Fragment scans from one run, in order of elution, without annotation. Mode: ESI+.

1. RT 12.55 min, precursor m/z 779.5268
Strong, above 25% of base peak: 495.2915 / 496.2934 / 779.5283. Weak, below 25%: 127.0375 / 307.2188 / 312.2604 / 479.3064 / 497.2958 / 776.5529 / 777.5402.

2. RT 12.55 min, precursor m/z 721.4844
Strong, above 25% of base peak: 719.4731 / 721.4811. Weak, below 25%: 221.0819 / 249.0739 / 267.0849 / 285.0985 / 366.1626 / 607.3362 / 659.4377 / 718.4801.

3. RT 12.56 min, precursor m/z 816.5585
Strong, above 25% of base peak: 305.1024 / 323.1122 / 539.2632 / 759.4991 / 813.5584 / 814.5519 / 816.5581. Weak, below 25%: 700.4897 / 707.4056 / 756.5369.

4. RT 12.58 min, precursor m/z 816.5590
Strong, above 25% of base peak: 259.0979 / 287.0933 / 305.1024 / 323.1110 / 759.4987 / 813.5530 / 814.5541 / 816.5571. Weak, below 25%: 647.3736 / 756.5397.

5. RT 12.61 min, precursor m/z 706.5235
Strong, above 25% of base peak: 482.2750 / 594.3973 / 706.5223. Weak, below 25%: 306.1304 / 324.1387 / 436.2677 / 438.2847 / 595.3957 / 702.5096 / 703.5045.

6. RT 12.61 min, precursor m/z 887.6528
Strong, above 25% of base peak: 887.6555. Weak, below 25%: 225.0848 / 273.2015 / 503.2372 / 607.2863 / 608.2657 / 609.2678 / 610.2715 / 779.5279 / 885.5744.

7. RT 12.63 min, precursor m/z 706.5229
Strong, above 25% of base peak: 706.5258. Weak, below 25%: 324.1392 / 334.1387 / 352.1388 / 370.1510 / 436.2663 / 482.2747 / 594.3887 / 702.5109 / 703.5045.

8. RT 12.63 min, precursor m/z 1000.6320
Strong, above 25% of base peak: 1000.6374. Weak, below 25%: 355.0662 / 426.1931 / 444.2033 / 456.3639 / 464.3391 / 828.5068 / 940.6057 / 941.6089 / 997.6527.

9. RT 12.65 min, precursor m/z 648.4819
Strong, above 25% of base peak: 286.1411 / 378.2268 / 648.4810. Weak, below 25%: 190.1231 / 226.1214 / 245.1148 / 304.1518 / 322.1661 / 332.2232 / 406.2202.

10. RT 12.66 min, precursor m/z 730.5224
Strong, above 25% of base peak: 207.0991 / 235.0967 / 279.0877 / 449.2084 / 561.3400 / 562.3438 / 621.3589 / 622.3747 / 673.4679 / 730.5188.

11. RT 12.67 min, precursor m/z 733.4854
Strong, above 25% of base peak: 733.4861. Weak, below 25%: 235.0965 / 279.0868 / 297.0997 / 561.3397 / 621.3623 / 673.4633 / 674.4705 / 730.5198 / 731.5195.

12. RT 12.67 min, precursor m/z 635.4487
Strong, above 25% of base peak: 633.4330 / 635.4472. Weak, below 25%: 409.1847 / 411.2004 / 467.2628 / 521.3134 / 522.3036 / 523.3267 / 524.3219 / 525.3340.

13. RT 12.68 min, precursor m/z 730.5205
Strong, above 25% of base peak: 235.0971 / 261.0755 / 279.0866 / 297.0958 / 561.3404 / 621.3621 / 673.4630 / 730.5228. Weak, below 25%: 207.1020 / 251.0911.

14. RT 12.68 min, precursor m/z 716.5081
Strong, above 25% of base peak: 335.2169 / 716.5096. Weak, below 25%: 138.0627 / 166.0932 / 184.0958 / 336.2231 / 391.2855 / 550.4871 / 712.5953 / 713.5939.

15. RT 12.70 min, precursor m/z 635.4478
Strong, above 25% of base peak: 633.4326 / 635.4507. Weak, below 25%: 393.1813 / 409.1820 / 411.2080 / 467.2757 / 521.3085 / 523.3233 / 524.3266 / 632.4537.

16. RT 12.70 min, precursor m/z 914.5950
Strong, above 25% of base peak: 914.5964. Weak, below 25%: 360.1824 / 418.1895 / 552.2667 / 591.2590 / 592.2619 / 607.2574 / 639.2837 / 854.5761 / 855.5775.

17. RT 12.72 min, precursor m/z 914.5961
Strong, above 25% of base peak: 914.5938. Weak, below 25%: 360.1838 / 579.2612 / 591.2600 / 592.2626 / 639.2824 / 854.5714 / 855.5878 / 856.5934 / 911.6302.

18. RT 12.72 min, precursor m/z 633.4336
Strong, above 25% of base peak: 521.3090 / 633.4373. Weak, below 25%: 109.0780 / 335.1080 / 409.1825 / 465.2548 / 522.3135 / 523.3275 / 524.3234 / 631.4418.

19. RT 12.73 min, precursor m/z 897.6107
Strong, above 25% of base peak: 531.2372 / 559.2339 / 605.2735 / 623.2848 / 897.6096. Weak, below 25%: 515.2350 / 516.3299 / 606.2786 / 622.2783 / 733.4919.

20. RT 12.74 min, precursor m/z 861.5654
Strong, above 25% of base peak: 861.5668. Weak, below 25%: 146.1162 / 578.2977 / 689.4214 / 690.4260 / 751.6166 / 858.6038 / 858.7341 / 859.5894 / 859.6084.

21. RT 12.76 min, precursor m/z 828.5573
Strong, above 25% of base peak: 828.5592. Weak, below 25%: 302.1747 / 334.1647 / 374.1576 / 656.4096 / 658.4287 / 716.4339 / 768.5366 / 769.5493 / 770.5486.

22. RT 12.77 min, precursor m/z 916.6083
Strong, above 25% of base peak: 591.2587 / 914.5977 / 916.6100. Weak, below 25%: 579.2599 / 580.2621 / 592.2623 / 607.2515 / 749.5148 / 854.5771 / 856.5974.

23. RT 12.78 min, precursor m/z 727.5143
Strong, above 25% of base peak: 279.0865 / 294.1328 / 297.0933 / 311.2551 / 651.4786 / 727.5161. Weak, below 25%: 239.0895 / 251.0901 / 261.0766 / 312.2621.

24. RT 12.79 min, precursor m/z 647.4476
Strong, above 25% of base peak: 647.4484. Weak, below 25%: 149.0601 / 193.0505 / 211.0609 / 229.0689 / 245.1202 / 286.1416 / 423.1974 / 535.3276 / 536.3252.

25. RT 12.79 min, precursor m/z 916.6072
Strong, above 25% of base peak: 591.2602 / 914.5970 / 916.6097. Weak, below 25%: 503.2423 / 531.2385 / 579.2580 / 592.2642 / 637.2990 / 639.2860 / 913.6321.

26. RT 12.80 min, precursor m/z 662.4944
Strong, above 25% of base peak: 662.4955. Weak, below 25%: 308.1869 / 335.1848 / 336.1758 / 420.3094 / 438.2504 / 510.2127 / 550.3708 / 551.3721 / 659.4678.

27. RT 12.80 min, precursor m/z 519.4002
Strong, above 25% of base peak: 519.4020. Weak, below 25%: 237.1442 / 238.1494 / 516.3591 / 517.3702.

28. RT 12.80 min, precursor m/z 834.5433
Strong, above 25% of base peak: 277.1077 / 295.1192 / 830.5746 / 831.5789 / 832.5822 / 834.5369. Weak, below 25%: 249.1132 / 334.1632 / 770.5504 / 773.5207.

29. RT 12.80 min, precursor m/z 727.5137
Strong, above 25% of base peak: 279.0861 / 294.1337 / 297.0981 / 417.2978 / 477.3186 / 727.5168. Weak, below 25%: 311.2544 / 478.3292 / 539.3661 / 711.4959.

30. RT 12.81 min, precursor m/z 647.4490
Strong, above 25% of base peak: 647.4502. Weak, below 25%: 190.1205 / 193.0487 / 211.0593 / 229.0721 / 286.1456 / 423.1979 / 479.2636 / 535.3259 / 536.3284.

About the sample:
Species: Cyanobacteria
Instrument: maXis
Preparation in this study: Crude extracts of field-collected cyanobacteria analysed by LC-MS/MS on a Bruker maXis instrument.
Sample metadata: method: maXis LC-MS/MS; material: field-collected marine cyanobacteria crude extract
Project: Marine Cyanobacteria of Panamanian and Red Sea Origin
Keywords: cyanobacteria
Repository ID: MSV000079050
